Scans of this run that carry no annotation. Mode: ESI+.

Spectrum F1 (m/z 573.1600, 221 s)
346.1463 21
444.2215 14
457.2220 12
483.2231 12
513.2209 12
528.2997 16
554.2587 99
555.1998 100
556.2726 12
563.4683 17

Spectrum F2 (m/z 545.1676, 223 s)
375.2662 14
414.1980 20
432.3764 17
457.3178 29
501.2375 24
507.2530 68
509.3442 21
527.2765 100
528.2510 74
536.5951 23

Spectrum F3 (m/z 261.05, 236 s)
83.9678 15
85.9598 9
128.9632 100
130.0084 12
146.9665 17
147.9840 38
201.0756 6
242.0758 28
243.0890 78
244.1902 19

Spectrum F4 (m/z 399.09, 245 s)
251.1354 27
268.0536 30
286.1112 88
339.2717 21
355.2084 20
371.2023 26
380.1494 71
381.1193 100
382.1602 47
383.1579 25

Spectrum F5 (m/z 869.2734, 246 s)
527.0494 8
688.9091 19
706.3271 10
707.1649 43
809.1691 100
810.0929 8
825.3851 15
833.2550 11
851.2133 89
852.3175 31

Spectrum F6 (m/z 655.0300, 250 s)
509.1385 22
510.1751 23
594.1826 18
595.3407 20
610.1567 27
611.1592 38
636.2584 100
637.2697 89
638.2443 29
645.3099 25

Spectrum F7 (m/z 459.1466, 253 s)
244.1630 16
245.0552 54
248.0202 24
327.1425 18
371.2124 19
415.2265 26
441.1708 86
442.1863 100
443.2137 30
451.3320 29

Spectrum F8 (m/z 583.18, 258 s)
420.2221 17
467.4063 13
495.3147 17
538.2490 22
539.2347 16
547.2798 81
564.2397 100
565.2640 72
573.4874 18
574.6492 24

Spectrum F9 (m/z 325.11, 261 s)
165.9909 35
194.0585 22
212.0235 29
279.1242 75
281.1658 23
287.0717 17
297.2079 16
307.0370 100
308.2152 31
315.9528 47

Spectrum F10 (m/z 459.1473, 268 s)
244.0767 17
245.0522 47
331.0999 19
402.4182 18
415.2213 25
441.2164 100
442.1837 91
443.2306 30
450.5384 76
451.4151 34

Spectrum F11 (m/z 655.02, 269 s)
508.3396 15
510.2364 14
541.4767 14
595.3546 16
610.4382 14
611.3373 13
618.0868 13
636.2874 100
637.2292 71
638.1532 17

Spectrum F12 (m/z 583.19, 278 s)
495.2413 26
507.1791 22
525.2673 22
538.2771 20
539.2727 21
547.2476 79
548.2111 19
564.2551 100
565.2062 59
574.0377 25

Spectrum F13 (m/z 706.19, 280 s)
509.2820 15
543.1770 12
547.3222 23
574.3618 10
590.1327 12
645.2098 10
646.0949 11
687.3038 100
688.1450 61
689.1135 10

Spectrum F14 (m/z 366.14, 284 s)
184.9785 8
203.0745 100
204.0089 8
245.0080 2
275.0466 4
305.0342 55
306.0223 10
335.0986 3
347.0432 42
348.0667 11

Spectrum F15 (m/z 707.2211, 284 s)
503.2626 27
547.3713 25
579.4504 19
591.2419 22
646.4172 23
648.0388 17
663.3413 39
677.4888 14
689.2924 100
690.3067 62

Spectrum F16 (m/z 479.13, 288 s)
263.0643 17
305.0300 24
317.1136 18
393.2631 21
419.1761 41
434.1263 21
435.2823 36
460.1846 100
461.1911 69
469.4824 59

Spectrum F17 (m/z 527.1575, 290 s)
184.9788 3
305.1167 3
347.1582 100
348.1877 13
365.1041 89
366.1174 12
467.1016 49
468.1110 12
509.0955 20
510.1412 5

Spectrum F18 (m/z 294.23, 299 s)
128.9564 88
131.9433 16
159.9484 11
160.9468 19
231.1137 6
248.0448 11
276.0928 100
277.1194 28
284.9220 17
285.7766 10

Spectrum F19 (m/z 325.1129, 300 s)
166.0447 31
193.9265 22
211.9980 28
226.0269 17
279.0667 94
281.0987 18
306.3678 17
307.0979 100
308.0908 35
316.3004 46

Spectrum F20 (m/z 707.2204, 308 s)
547.3236 22
565.4349 15
579.3051 21
588.2642 22
663.2316 42
664.3311 22
677.2454 20
689.2340 93
689.9255 20
690.6021 100

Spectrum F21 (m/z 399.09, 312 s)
251.1278 36
268.2183 27
286.1184 74
371.2831 23
380.1396 74
381.1641 100
382.1328 54
383.2219 26
389.4730 60
390.3852 21

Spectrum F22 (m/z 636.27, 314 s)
325.0043 21
419.2281 19
463.2387 100
506.0433 20
507.2664 19
547.2041 23
591.3601 31
617.2499 94
618.2844 35
619.3170 16

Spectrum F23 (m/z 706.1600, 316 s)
381.1799 9
509.2163 18
525.1583 22
543.0366 32
577.1754 8
590.3514 9
643.3944 7
645.2231 22
687.2207 100
688.2587 35

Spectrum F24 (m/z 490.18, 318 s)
244.1231 22
331.0287 29
343.2200 29
361.1610 20
375.3144 38
446.2448 20
471.3551 94
472.2534 100
473.2620 44
480.4179 20

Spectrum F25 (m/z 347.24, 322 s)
129.0711 19
184.9178 100
203.0900 10
249.0349 12
261.1698 17
287.0687 16
303.0842 14
329.0753 74
330.2086 15
337.9456 15

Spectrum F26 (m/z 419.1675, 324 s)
290.1753 16
304.1106 17
305.1277 27
375.1378 17
380.7416 36
400.1928 79
401.1479 100
402.1118 26
409.4560 31
410.3077 21

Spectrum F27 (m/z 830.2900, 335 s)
567.2406 14
667.2710 18
683.2546 13
715.3923 16
785.3340 29
786.4750 14
799.2465 14
811.2552 100
812.3119 51
813.4464 14

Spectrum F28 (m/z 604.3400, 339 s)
353.1805 59
415.2563 30
433.2878 25
515.1662 26
524.0239 33
559.2565 24
585.2305 71
586.2358 100
587.1838 79
595.4030 26

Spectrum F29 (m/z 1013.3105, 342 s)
509.1332 24
527.1776 22
671.1854 39
689.1910 59
833.2118 47
834.1713 16
851.2007 84
852.2142 29
953.2126 100
954.2020 38

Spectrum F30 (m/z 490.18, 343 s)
258.1299 10
262.1444 11
331.2613 21
375.1585 23
377.2550 11
446.2651 13
471.2369 21
472.1983 100
473.2990 19
480.9334 16

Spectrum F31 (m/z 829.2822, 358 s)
506.2552 38
587.2209 17
603.1106 17
668.1094 28
697.3280 20
785.2620 50
786.3801 23
811.2168 98
812.3778 100
813.3037 23

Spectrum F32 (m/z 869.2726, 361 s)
689.1003 16
705.3870 13
707.2321 35
807.2811 11
808.7317 29
809.3524 73
825.4677 11
851.2843 100
852.3649 46
853.3477 12

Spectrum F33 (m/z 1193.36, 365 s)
867.2263 13
868.3057 27
869.3359 17
1013.1561 15
1030.0876 57
1031.2479 42
1131.6260 31
1132.2563 98
1133.2881 100
1174.2855 17

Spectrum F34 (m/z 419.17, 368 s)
129.0079 16
287.1001 14
290.1905 14
305.1321 22
375.2887 14
380.6948 35
400.1730 72
401.1474 100
402.2004 19
410.3287 17

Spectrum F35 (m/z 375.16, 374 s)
129.0612 52
227.9760 29
245.9973 59
285.1178 72
329.1937 31
331.3104 52
356.3886 57
357.1508 100
358.1837 25
365.7700 37

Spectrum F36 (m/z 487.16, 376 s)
244.1547 18
355.0707 23
358.1085 20
373.2172 30
427.3444 24
442.2629 23
468.2279 100
469.1917 88
470.1948 25
478.7483 22

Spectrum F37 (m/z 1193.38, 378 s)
868.1791 19
869.2369 15
1012.1782 18
1013.2032 12
1030.2228 56
1031.2472 31
1131.4816 12
1132.2144 100
1133.1705 82
1174.1387 13

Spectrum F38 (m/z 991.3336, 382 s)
587.3281 21
667.6648 22
668.8085 21
711.1417 41
830.4075 34
831.2251 43
872.8850 26
973.4034 90
974.4092 100
975.3658 24

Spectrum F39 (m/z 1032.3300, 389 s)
527.2528 38
689.2430 5
707.2560 12
851.1212 13
869.0957 51
870.2229 9
971.1154 100
972.2635 22
1013.1398 28
1014.3187 10

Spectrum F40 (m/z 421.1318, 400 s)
308.1435 11
321.0542 14
338.1749 25
376.1698 10
377.2492 13
386.1672 21
403.1921 36
404.1655 100
405.1006 17
413.3377 25

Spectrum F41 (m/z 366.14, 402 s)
184.9922 8
202.9876 100
203.9933 10
275.0713 5
305.0287 63
306.1245 11
335.0974 4
347.0689 49
348.0461 14
357.3224 4

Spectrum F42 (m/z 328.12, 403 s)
133.9978 33
215.1540 21
216.9101 100
229.0390 14
282.1166 17
284.0853 14
310.1319 80
311.1664 13
318.6679 25
319.3294 26

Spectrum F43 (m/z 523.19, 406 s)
376.3203 24
394.1028 22
437.2543 33
443.1108 24
463.2141 54
464.3096 22
478.1896 35
479.1831 40
504.2237 100
505.2067 86

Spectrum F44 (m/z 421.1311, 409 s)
338.1780 31
368.1440 10
375.1853 8
376.1632 8
377.1571 9
386.1917 21
403.3041 28
404.2027 100
405.1505 14
413.3660 18

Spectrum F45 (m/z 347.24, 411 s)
128.9996 44
146.9532 25
184.9171 70
228.1819 13
261.1624 15
287.1455 10
303.2218 16
329.1241 100
330.1672 18
338.3175 27

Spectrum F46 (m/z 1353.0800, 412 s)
867.1176 10
1011.2577 10
1014.3715 8
1029.1870 30
1131.3453 4
1173.1292 19
1191.2720 51
1233.2325 9
1293.1770 100
1335.2916 7

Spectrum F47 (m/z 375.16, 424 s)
129.0449 28
246.1701 28
264.0972 29
285.0527 45
315.1353 23
331.1475 42
356.2404 37
357.1199 100
358.1646 41
366.7289 23

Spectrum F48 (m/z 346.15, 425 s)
128.8987 17
147.0618 19
151.9860 13
175.0542 26
270.1689 18
310.0660 20
327.1548 30
328.1509 100
329.2198 26
336.8474 49

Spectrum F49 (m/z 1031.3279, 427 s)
527.1603 100
528.2922 7
707.1381 13
851.2507 10
868.5627 12
869.2650 32
971.1366 79
972.0782 18
1013.1865 29
1014.3749 14

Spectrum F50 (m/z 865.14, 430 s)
361.0978 36
527.2172 100
702.6058 18
777.5273 17
791.7173 12
804.0957 13
820.4437 13
828.4758 13
846.2113 58
847.2893 59

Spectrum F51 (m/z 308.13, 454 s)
233.0193 34
233.9987 62
248.0203 26
261.9128 32
264.0474 25
278.2070 31
280.0943 31
289.9888 80
298.9456 78
299.8525 100

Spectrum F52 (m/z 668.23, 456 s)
506.3650 28
507.3553 28
527.1274 24
569.2832 24
609.2786 30
623.3442 42
635.3217 49
649.2302 100
650.1865 95
651.2554 42

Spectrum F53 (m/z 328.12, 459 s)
134.0047 35
215.0702 20
216.9733 100
228.9364 15
230.0314 16
282.2493 19
284.1891 13
310.0947 65
311.1093 20
319.3832 22

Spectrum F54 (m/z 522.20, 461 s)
375.3002 15
393.2431 8
419.2850 21
433.2144 9
463.2699 11
477.1705 21
486.4435 6
503.2639 100
504.2660 25
512.4941 11

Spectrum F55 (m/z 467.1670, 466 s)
245.1642 27
305.0921 37
347.1050 23
407.1089 24
423.1465 16
449.2017 100
450.1681 89
451.1500 18
458.4352 74
459.3770 25

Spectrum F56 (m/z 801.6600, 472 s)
639.3266 41
653.9165 19
655.2474 29
741.1835 25
742.3025 19
755.3165 27
757.3019 21
758.2078 20
783.3342 100
784.3326 66

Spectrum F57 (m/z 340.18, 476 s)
241.0857 20
281.0148 22
282.0073 100
294.0870 25
312.1605 23
322.0398 96
323.0857 31
324.9857 21
331.3504 42
333.6617 25

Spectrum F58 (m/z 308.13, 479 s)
178.7950 18
195.0645 23
233.0056 22
234.0457 100
251.9866 16
264.1643 19
280.2169 26
290.1239 59
298.8841 40
299.7178 25

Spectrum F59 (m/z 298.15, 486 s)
123.0096 9
135.9254 100
184.9808 8
224.0683 9
252.0797 9
254.0313 9
279.1176 11
280.0735 44
281.0741 11
289.2668 24

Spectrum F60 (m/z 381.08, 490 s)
218.9922 15
249.1229 16
272.0878 31
290.8607 12
334.3094 12
345.2271 18
362.1566 65
363.0846 100
371.4256 42
372.2411 32

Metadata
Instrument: LTQ FT
Preparation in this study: Cultures grown alone or side-by-side on agar medium; extracted with butanol or ACN:H2O (one with DMF:H2O:TFA); LTQ FT mass spectrometry.
Extract: acetonitrile:water
Run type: medium control
Data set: Peanut Pathogen Interactions
Tags: Peanuts, Interactions
